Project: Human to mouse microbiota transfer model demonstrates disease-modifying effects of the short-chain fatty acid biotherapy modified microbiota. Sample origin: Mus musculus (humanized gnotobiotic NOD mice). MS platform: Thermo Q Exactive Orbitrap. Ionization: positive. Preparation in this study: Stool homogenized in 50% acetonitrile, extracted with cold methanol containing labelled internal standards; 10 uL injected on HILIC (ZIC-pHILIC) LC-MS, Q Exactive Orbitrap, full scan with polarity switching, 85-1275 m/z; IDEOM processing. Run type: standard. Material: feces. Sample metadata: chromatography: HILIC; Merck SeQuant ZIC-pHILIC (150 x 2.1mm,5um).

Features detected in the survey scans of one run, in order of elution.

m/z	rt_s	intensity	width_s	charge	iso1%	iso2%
230.1394	301	1.2e5	5	-	-	-
266.1383	301	1.2e5	7	-	-	-
198.1132	301	1.2e5	29	-	-	-
112.0759	301	1.1e5	25	-	-	-
242.1389	301	1.0e5	7	-	-	-
394.1900	301	1.0e5	13	-	-	-
160.1336	302	4.3e5	10	-	-	-
130.0865	302	3.8e5	32	-	-	-
348.1815	302	2.8e5	6	-	-	-
229.1818	302	2.3e5	15	-	-	-
371.2656	302	1.6e5	7	-	-	-
227.1993	302	1.6e5	20	-	-	-
239.1071	302	1.3e5	16	-	-	-
226.1290	302	1.3e5	13	-	-	-
138.0917	302	1.3e5	39	-	-	-
213.1236	302	1.3e5	13	-	-	-
135.0807	302	1.2e5	9	-	-	-
226.1444	302	1.1e5	9	-	-	-
200.0924	302	1.1e5	19	-	-	-
123.1171	302	8.8e4	8	-	-	-
190.1077	303	4.6e5	29	-	-	-
449.1824	303	4.4e5	9	1	24	-
137.0600	303	4.0e5	17	-	-	-
228.1234	303	3.2e5	14	-	-	-
210.1126	303	1.5e5	17	-	-	-
188.1288	304	4.4e5	22	-	-	-
97.9914	304	4.3e5	67	-	-	-
162.9295	304	3.0e5	22	-	-	-
349.2654	304	2.4e5	34	2	51	-
89.0710	304	2.0e5	75	-	-	-
100.1123	304	1.9e5	45	-	-	-
227.1525	304	1.5e5	12	-	-	-
155.1181	304	1.3e5	20	-	-	-
187.1447	304	9.7e4	10	-	-	-
139.0181	305	4.1e5	77	-	-	-
162.0553	305	9.7e4	11	-	-	-
374.8579	305	9.6e4	9	-	-	-
123.0405	306	1.8e5	17	-	-	-
390.3137	306	1.1e5	11	-	-	-
172.0762	307	3.1e5	21	-	-	-
355.2234	307	1.4e5	14	-	-	-
212.0747	307	1.2e5	10	-	-	-
107.0705	307	9.8e4	20	-	-	-
137.0460	308	2.3e5	26	-	-	-
253.9238	308	1.2e5	11	-	-	-
308.8863	308	1.1e5	16	-	-	-
148.0395	308	1.0e5	26	-	-	-
340.0424	308	9.5e4	17	-	-	-
134.0638	309	1.9e5	16	-	-	-
380.8755	309	1.7e5	31	-	-	-
172.1701	309	1.1e5	23	-	-	-
187.1083	309	1.1e5	17	-	-	-
343.3075	309	9.8e4	10	-	-	-
402.8831	309	1.5e5	16	-	-	-
129.0660	309	8.7e4	7	-	-	-
362.0236	310	8.9e4	12	-	-	-
103.0867	311	1.9e5	9	-	-	-
184.1451	311	1.2e5	31	-	-	-
262.1443	311	1.1e5	11	-	-	-
131.1625	311	9.2e4	15	-	-	-
373.2586	311	9.1e4	17	-	-	-
220.1338	312	5.4e5	41	-	-	-
117.1024	312	1.5e5	25	-	-	-
395.2158	312	1.3e5	26	-	-	-
464.8838	312	1.1e5	27	-	-	-
486.8663	312	1.0e5	10	-	-	-
137.9841	312	9.8e4	22	-	-	-
130.0501	313	1.1e5	16	-	-	-
292.8768	313	1.0e5	22	-	-	-
331.7557	315	1.8e5	15	-	-	-
290.8847	315	1.3e5	22	-	-	-
129.0912	315	1.0e5	15	-	-	-
356.8567	315	9.2e4	12	-	-	-
152.1285	316	5.0e5	26	-	-	-
136.0218	316	1.7e5	14	-	-	-
107.9669	316	1.2e5	8	-	-	-
215.0936	316	8.7e4	14	-	-	-
145.9858	317	1.4e5	28	-	-	-
90.0914	317	1.4e5	49	-	-	-
343.1545	317	1.1e5	16	-	-	-
384.2210	318	1.7e5	5	-	-	-
151.0585	318	1.0e5	7	-	-	-
202.9221	319	3.2e5	72	-	-	-
139.0756	320	1.0e5	5	-	-	-
114.0875	320	9.6e4	5	-	-	-
380.9010	321	2.1e5	114	-	-	-
304.0964	321	1.9e5	21	-	-	-
255.0674	321	1.4e5	10	-	-	-
137.0963	321	1.1e5	14	-	-	-
129.9572	321	1.1e5	24	-	-	-
360.1813	321	1.0e5	51	-	-	-
240.1429	321	9.4e4	12	-	-	-
208.0971	322	2.4e5	19	-	-	-
219.1595	322	1.8e5	4	-	-	-
178.0868	323	2.8e5	27	-	-	-
100.0393	323	1.0e5	23	-	-	-
219.0281	324	3.7e5	10	-	-	-
268.8933	324	3.0e5	27	-	-	-
222.1124	324	1.9e5	14	-	-	-
316.1896	324	1.1e5	15	-	-	-
223.1186	324	9.7e4	9	-	-	-
212.0336	324	1.3e5	25	-	-	-
173.0714	324	1.2e5	18	-	-	-
264.0838	324	1.2e5	12	-	-	-
103.0866	324	9.2e4	6	-	-	-
158.0815	325	2.6e5	42	-	-	-
234.1858	325	1.5e5	20	-	-	-
407.2558	325	1.3e5	13	-	-	-
132.9650	326	1.1e5	8	-	-	-
349.7665	327	1.4e5	10	-	-	-
219.0018	328	3.9e5	23	-	-	-
186.1239	328	2.0e5	62	-	-	-
167.0536	328	1.8e5	40	-	-	-
166.9755	328	1.1e5	37	-	-	-
143.0818	328	1.0e5	25	-	-	-
218.1057	329	4.5e5	16	-	-	-
161.0736	329	1.7e5	36	-	-	-
395.2155	329	1.4e5	7	-	-	-
195.1140	329	1.0e5	5	-	-	-
148.0969	330	1.8e5	21	-	-	-
96.9574	330	1.3e5	16	-	-	-
260.1852	330	1.1e5	8	-	-	-
129.0912	330	1.0e5	13	-	-	-
137.0712	331	2.1e5	23	-	-	-
343.3065	331	1.9e5	16	-	-	-
160.0622	332	3.3e5	32	-	-	-
220.1384	332	1.5e5	22	-	-	-
141.0575	332	1.2e5	26	-	-	-
160.0234	332	9.1e4	7	-	-	-
232.1075	333	3.8e5	22	-	-	-
172.0973	333	3.7e5	38	-	-	-
130.0653	333	3.2e5	23	-	-	-
258.9935	333	1.8e5	29	-	-	-
190.0869	333	1.5e5	18	-	-	-
227.1876	333	1.4e5	10	-	-	-
221.1364	333	1.4e5	8	-	-	-
131.0493	333	1.3e5	17	-	-	-
143.0732	334	4.0e5	28	-	-	-
242.0988	334	3.8e5	20	-	-	-
148.0760	334	2.9e5	32	-	-	-
142.1172	334	1.7e5	102	-	-	-
153.0550	334	1.6e5	38	-	-	-
121.0650	334	1.5e5	25	-	-	-
117.0574	335	5.8e5	27	-	-	-
142.0654	335	4.6e5	27	-	-	-
263.0767	335	2.0e5	20	-	-	-
129.1024	335	1.4e5	43	-	-	-
184.0761	336	4.0e5	23	-	-	-
457.1857	336	2.1e5	23	-	-	-
453.3116	336	1.5e5	20	-	-	-
599.4018	336	1.5e5	10	-	-	-
160.0531	337	2.8e5	16	-	-	-
133.0649	337	2.4e5	23	-	-	-
134.0602	337	2.0e5	22	-	-	-
128.1070	337	9.4e4	8	-	-	-
133.0524	338	3.4e5	33	-	-	-
160.0871	338	2.3e5	22	-	-	-
260.1394	338	2.3e5	22	-	-	-
264.1708	338	1.8e5	17	-	-	-
168.0660	338	1.8e5	11	-	-	-
258.0720	338	1.6e5	19	-	-	-
153.1020	338	1.2e5	25	-	-	-
114.0551	338	1.1e5	22	-	-	-
130.0501	338	9.2e4	21	-	-	-
127.0756	339	1.6e5	12	-	-	-
107.0492	339	1.5e5	34	-	-	-
304.0959	339	1.1e5	9	-	-	-
92.0427	339	1.0e5	35	-	-	-
215.0777	340	1.2e5	14	-	-	-
233.0596	341	2.4e5	19	-	-	-
172.1700	341	1.3e5	10	-	-	-
348.7736	342	1.9e5	28	-	-	-
146.0814	342	1.0e5	14	-	-	-
107.0703	342	9.4e4	5	-	-	-
160.1307	342	9.3e4	8	-	-	-
121.0286	343	2.1e5	13	-	-	-
155.0704	343	1.9e5	12	-	-	-
101.0792	344	1.5e5	66	-	-	-
116.0577	344	1.5e5	8	-	-	-
375.2396	344	1.4e5	23	-	-	-
679.4519	344	1.2e5	8	-	-	-
131.0732	344	1.1e5	6	-	-	-
169.1269	345	2.1e5	21	-	-	-
234.1856	345	1.5e5	69	-	-	-
106.9717	346	1.3e5	16	-	-	-
219.0597	346	9.9e4	4	-	-	-
93.0370	347	1.6e5	29	-	-	-
158.0968	347	1.0e5	28	-	-	-
171.1207	347	9.3e4	12	-	-	-
173.0799	348	1.6e5	37	-	-	-
147.9840	348	9.4e4	14	-	-	-
144.1022	348	8.7e4	65	-	-	-
100.1120	349	1.3e5	5	-	-	-
384.2214	349	1.3e5	53	-	-	-
354.1554	349	9.9e4	12	-	-	-
89.0598	350	3.1e5	29	-	-	-
149.0812	350	1.3e5	19	-	-	-
209.0691	350	1.1e5	47	-	-	-
446.8471	351	1.0e5	11	-	-	-
362.0233	351	9.8e4	16	-	-	-
235.0812	353	1.8e5	45	-	-	-
453.2781	353	1.2e5	6	-	-	-
96.9574	353	1.0e5	24	-	-	-
103.0867	354	2.1e5	8	-	-	-
128.0822	354	1.0e5	5	-	-	-
203.0491	355	2.9e5	24	-	-	-
340.1910	355	1.3e5	5	-	-	-
349.7664	355	1.2e5	6	-	-	-
340.3169	355	1.2e5	5	-	-	-
212.0617	355	1.1e5	5	-	-	-
156.1388	355	9.2e4	14	-	-	-
462.3539	355	9.2e4	18	-	-	-
120.0558	355	8.9e4	21	-	-	-
356.8566	356	8.9e4	10	-	-	-
348.7739	356	1.4e5	21	-	-	-
355.2238	356	9.3e4	16	-	-	-
210.1494	356	9.1e4	50	-	-	-
302.5653	357	1.1e5	12	-	-	-
305.0860	358	1.4e5	27	-	-	-
146.1655	358	9.1e4	16	-	-	-
274.1077	359	8.8e4	25	-	-	-
389.8126	361	1.1e5	15	-	-	-
185.1291	362	1.0e5	51	-	-	-
340.3381	367	1.0e5	6	-	-	-
156.0771	367	9.7e4	29	-	-	-
100.1122	368	1.2e5	20	-	-	-
212.0747	368	1.0e5	18	-	-	-
128.0822	370	1.7e5	5	-	-	-
172.1700	370	9.7e4	56	-	-	-
212.1168	371	1.1e5	16	-	-	-
442.9022	371	9.1e4	33	-	-	-
159.0145	372	2.8e5	39	-	-	-
216.1599	372	1.1e5	10	-	-	-
316.1890	376	1.4e5	70	-	-	-
236.0735	377	1.4e5	44	-	-	-
86.0601	379	1.6e5	49	-	-	-
302.5659	379	1.3e5	4	-	-	-
353.2071	379	1.2e5	25	-	-	-
405.1996	380	3.4e5	67	-	-	-
340.1890	380	2.1e5	11	2	40	-
340.3425	380	1.9e5	6	-	-	-
453.2371	380	1.2e5	11	-	-	-
166.9753	380	9.7e4	63	-	-	-
103.0867	381	4.0e5	7	-	-	-
340.2942	381	2.1e5	7	-	-	-
340.3278	381	2.0e5	11	-	-	-
340.2038	381	1.8e5	16	-	-	-
360.1814	381	1.3e5	46	-	-	-
101.0711	381	1.2e5	8	-	-	-
122.0715	381	9.4e4	31	-	-	-
340.3027	382	3.0e5	48	-	-	-
453.4101	382	2.0e5	27	-	-	-
632.8489	382	9.6e4	6	-	-	-
472.3774	384	2.4e5	39	-	-	-
453.4292	384	1.1e5	14	-	-	-
198.1494	384	9.0e4	41	-	-	-
475.3256	386	3.2e5	52	-	-	-
140.0820	386	1.4e5	13	-	-	-
240.1322	386	9.1e4	56	-	-	-
129.0661	386	8.8e4	15	-	-	-
227.1992	387	1.7e5	31	-	-	-
277.2300	388	4.8e5	61	2	20	-
342.2656	388	1.4e5	36	-	-	-
351.7519	391	2.9e5	33	-	-	-
343.1542	391	1.4e5	48	-	-	-
498.3422	391	1.0e5	29	-	-	-
187.1447	391	9.3e4	24	-	-	-
233.9155	392	3.0e5	5	-	-	-
235.9132	392	2.0e5	4	-	-	-
225.1966	392	1.8e5	45	-	-	-
107.9670	392	1.7e5	51	-	-	-
310.2013	392	9.4e4	53	-	-	-
266.9151	392	9.2e4	21	-	-	-
701.4941	393	4.3e5	44	1	54	-
388.2530	393	3.6e5	76	-	-	-
340.2263	393	2.7e5	23	-	-	-
155.1182	393	1.6e5	35	-	-	-
169.0862	393	1.5e5	23	-	-	-
412.7972	393	1.3e5	10	2	44	-
340.7176	393	1.2e5	5	-	-	-
227.1947	394	1.3e5	17	-	-	-
261.1212	395	2.8e5	24	-	-	-
229.1820	395	2.5e5	27	-	-	-
340.2941	395	2.3e5	16	-	-	-
243.1858	395	1.3e5	31	-	-	-
85.0640	396	1.6e5	56	-	-	-
183.1021	396	1.5e5	27	-	-	-
297.1393	396	1.2e5	10	-	-	-
219.0801	396	1.1e5	11	-	-	-
356.2579	396	9.0e4	25	-	-	-
352.2532	397	9.5e4	28	-	-	-
253.1919	397	9.3e4	55	-	-	-
340.2042	398	1.7e5	20	-	-	-
299.7129	398	1.2e5	15	-	-	-
202.1443	398	9.7e4	17	-	-	-
205.0866	398	8.9e4	10	-	-	-
340.2165	399	3.4e5	42	-	-	-
278.2125	399	1.9e5	62	-	-	-
218.1043	399	1.2e5	12	-	-	-
437.2098	399	1.1e5	13	-	-	-
115.0867	399	8.8e4	13	-	-	-
187.0971	400	1.6e5	19	-	-	-
256.1657	400	1.6e5	43	-	-	-
319.8957	400	1.6e5	13	-	-	-
457.1849	400	1.5e5	16	-	-	-
184.1337	400	1.2e5	15	-	-	-
274.1075	400	1.1e5	14	-	-	-
415.2233	400	9.3e4	9	-	-	-
464.3342	400	8.7e4	8	-	-	-
208.0972	400	1.2e5	11	-	-	-
229.1552	400	9.7e4	59	-	-	-
283.0873	401	3.2e5	12	-	-	-
130.9668	401	2.8e5	41	-	-	-
167.1071	401	1.4e5	14	-	-	-
230.1026	401	8.9e4	8	-	-	-
195.0657	401	8.7e4	51	-	-	-
252.1446	402	4.2e5	9	-	-	-
235.1183	402	2.7e5	10	-	-	-
682.5204	402	1.7e5	43	-	-	-
204.0662	402	1.2e5	8	-	-	-
226.1804	403	1.3e5	14	-	-	-
244.1910	403	1.1e5	48	-	-	-
209.1291	403	1.0e5	11	-	-	-
304.0962	404	2.8e5	8	-	-	-
305.0855	404	2.2e5	8	-	-	-
158.1179	404	1.1e5	35	-	-	-
201.1127	404	1.0e5	19	-	-	-
228.1233	405	4.0e5	8	-	-	-
127.0756	405	2.5e5	7	-	-	-
173.0813	405	2.5e5	13	-	-	-
314.1807	405	1.6e5	8	-	-	-
371.2648	405	1.6e5	13	-	-	-
113.3347	405	9.5e4	46	-	-	-
243.1707	405	9.0e4	12	-	-	-
118.0653	405	8.9e4	20	-	-	-
261.0905	406	3.7e5	6	-	-	-
132.1022	406	3.2e5	7	-	-	-
155.0707	406	2.9e5	6	-	-	-
100.1122	406	2.7e5	32	-	-	-
172.0973	406	2.4e5	8	-	-	-
266.1251	406	1.8e5	6	-	-	-
272.1859	406	1.8e5	22	-	-	-
526.3746	406	1.7e5	9	-	-	-
187.1082	406	1.5e5	8	-	-	-
221.0925	406	1.4e5	8	-	-	-
115.0755	406	9.8e4	7	-	-	-
153.1025	406	9.7e4	10	-	-	-
393.3129	406	9.6e4	48	-	-	-
152.0709	407	5.8e5	36	-	-	-
348.1810	407	4.9e5	8	1	30	-
89.0710	407	2.7e5	7	-	-	-
407.2544	407	2.6e5	11	-	-	-
372.2500	407	2.1e5	9	-	-	-
326.2174	407	1.6e5	7	-	-	-
166.1079	407	1.5e5	8	-	-	-
392.2876	407	1.2e5	72	-	-	-
136.0760	407	1.1e5	28	-	-	-
168.1135	407	9.2e4	9	-	-	-
96.0478	408	3.8e5	8	-	-	-
256.1544	408	1.0e5	7	-	-	-
288.1448	408	9.5e4	23	-	-	-
159.1129	409	2.7e5	10	-	-	-
599.4033	409	2.6e5	14	-	-	-
277.1811	409	2.4e5	7	-	-	-
291.0071	409	2.3e5	5	-	-	-
453.4098	409	1.8e5	14	-	-	-
173.1288	409	1.2e5	15	-	-	-
154.0866	409	1.2e5	13	-	-	-
213.1236	409	1.1e5	10	-	-	-
157.0835	410	4.9e5	8	-	-	-
117.0913	410	4.5e5	8	-	-	-
354.1545	410	3.8e5	8	-	-	-
153.0660	410	2.5e5	7	-	-	-
157.0141	410	1.9e5	8	-	-	-
157.0533	410	1.9e5	6	-	-	-
99.0805	410	1.4e5	7	-	-	-
174.9716	410	1.4e5	8	-	-	-
102.1278	410	1.3e5	8	-	-	-
174.1129	410	1.2e5	10	-	-	-
152.1284	410	1.1e5	7	-	-	-
160.0971	411	1.9e5	9	-	-	-
159.0387	411	1.5e5	10	-	-	-
349.2652	412	3.0e5	6	-	-	-
100.1119	412	2.7e5	6	-	-	-
340.1905	412	2.1e5	10	-	-	-
252.9285	412	2.1e5	42	-	-	-
145.9858	412	2.1e5	9	-	-	-
132.9650	412	1.4e5	14	-	-	-
222.1127	412	1.4e5	19	-	-	-
105.9539	412	1.3e5	20	-	-	-
165.0781	413	5.0e5	7	-	-	-
160.0762	413	3.8e5	6	-	-	-
134.9788	413	3.3e5	15	-	-	-
113.0710	413	3.2e5	7	-	-	-
167.0913	413	2.8e5	8	-	-	-
176.0058	413	2.5e5	27	-	-	-
127.0867	413	2.3e5	13	-	-	-
296.0520	413	1.6e5	30	-	-	-
305.3037	413	1.5e5	16	-	-	-
99.0556	413	1.3e5	8	-	-	-
